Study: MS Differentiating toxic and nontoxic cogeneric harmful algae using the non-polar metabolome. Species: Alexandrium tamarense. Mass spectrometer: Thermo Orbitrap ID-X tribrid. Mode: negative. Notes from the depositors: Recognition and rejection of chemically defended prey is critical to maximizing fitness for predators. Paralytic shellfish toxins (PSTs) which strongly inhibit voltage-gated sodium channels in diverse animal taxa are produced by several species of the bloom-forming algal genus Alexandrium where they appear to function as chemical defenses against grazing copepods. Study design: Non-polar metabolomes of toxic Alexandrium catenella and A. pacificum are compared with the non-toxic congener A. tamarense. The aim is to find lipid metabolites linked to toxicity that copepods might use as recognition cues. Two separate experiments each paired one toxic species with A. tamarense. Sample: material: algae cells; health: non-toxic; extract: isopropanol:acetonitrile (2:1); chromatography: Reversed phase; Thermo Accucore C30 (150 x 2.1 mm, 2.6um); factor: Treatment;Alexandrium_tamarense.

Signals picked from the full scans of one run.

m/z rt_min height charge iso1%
197.808 0.71 2.4e7 - -
195.811 0.71 1.9e7 - -
199.805 0.71 1.1e7 1 3
153.869 0.71 2.1e6 - -
155.866 0.71 1.5e6 - -
205.840 0.71 1.1e6 - -
207.837 0.71 1.1e6 - -
160.842 0.72 4.4e6 - -
162.839 0.72 4.2e6 1 8
295.119 0.73 3.3e6 1 16
283.130 0.73 9.0e5 1 16
345.130 0.74 1.7e6 1 17
266.044 0.74 8.7e5 1 17
939.642 0.74 7.1e5 1 53
713.474 0.75 6.6e6 1 39
216.937 0.75 1.5e6 1 14
274.957 0.75 1.0e6 - -
215.033 0.75 8.6e5 - -
252.902 0.76 4.7e6 1 24
326.065 0.76 2.2e6 1 12
256.896 0.76 1.4e6 1 14
226.966 0.76 1.3e6 1 13
242.873 0.76 1.2e6 - -
255.900 0.76 9.5e5 - -
168.038 0.76 9.0e5 1 8
216.981 0.76 8.1e5 - -
258.062 0.76 7.9e5 - -
262.931 0.77 4.3e6 1 5
164.836 0.77 1.5e6 - -
244.870 0.77 1.4e6 1 25
263.931 0.77 1.1e6 1 12
294.039 0.77 7.3e5 - -
155.911 0.77 6.9e5 - -
715.471 0.78 2.0e6 1 38
487.306 0.79 4.8e6 1 25
296.078 0.79 2.5e6 1 14
273.960 0.79 1.3e6 1 15
264.052 0.79 1.0e6 - -
159.979 0.79 9.6e5 - -
723.503 0.80 2.8e6 1 42
227.060 0.80 1.2e6 - -
341.124 0.80 1.1e6 1 19
343.139 0.80 8.9e5 1 21
309.135 0.80 8.9e5 - -
489.191 0.80 8.9e5 1 34
325.129 0.81 8.2e6 1 18
272.960 0.81 4.5e6 1 6
297.134 0.81 1.7e6 1 15
259.119 0.81 1.3e6 - -
386.939 0.81 9.9e5 1 33
265.109 0.81 9.4e5 1 21
158.978 0.82 6.7e6 1 4
759.360 0.82 1.1e6 1 43
371.127 0.82 1.1e6 1 19
311.150 0.82 1.0e6 - -
403.153 0.82 9.3e5 - -
379.116 0.82 9.0e5 - -
401.137 0.82 8.0e5 - -
373.142 0.82 7.6e5 1 24
501.191 0.82 7.3e5 1 36
387.158 0.82 7.1e5 - -
757.344 0.83 1.2e6 1 49
747.316 0.83 8.6e5 1 37
483.180 0.83 7.4e5 1 33
731.320 0.83 7.1e5 - -
741.349 0.84 1.2e6 1 46
471.180 0.85 7.7e5 - -
405.132 0.86 9.3e5 - -
197.808 0.88 1.8e7 1 2
195.811 0.88 1.4e7 1 3
201.802 0.88 2.2e6 - -
193.816 0.88 9.8e5 - -
389.137 0.90 1.7e6 1 21
465.190 0.91 1.0e6 1 23
725.354 0.91 9.2e5 1 50
242.177 0.93 1.2e6 - -
735.345 0.93 7.0e5 1 41
399.166 0.94 1.1e6 - -
423.179 0.94 1.1e6 1 25
449.150 0.95 1.6e6 1 25
350.126 0.95 1.3e6 1 20
587.270 0.96 8.9e5 1 39
158.975 0.97 2.6e6 - -
562.315 0.97 1.0e6 1 30
221.082 0.97 7.4e5 - -
571.275 0.98 1.6e6 - -
373.150 0.98 9.6e5 - -
709.359 0.98 9.5e5 1 40
693.458 0.99 1.3e6 1 48
573.291 0.99 9.7e5 1 35
632.365 1.01 8.3e5 1 37
197.808 1.02 5.1e6 - -
195.811 1.02 3.9e6 - -
199.805 1.02 2.3e6 - -
683.429 1.02 7.9e5 1 44
534.229 1.05 1.2e6 1 22
622.359 1.05 9.0e5 1 37
420.251 1.06 9.6e5 1 26
638.354 1.06 7.6e5 1 38
351.181 1.09 1.0e6 1 27
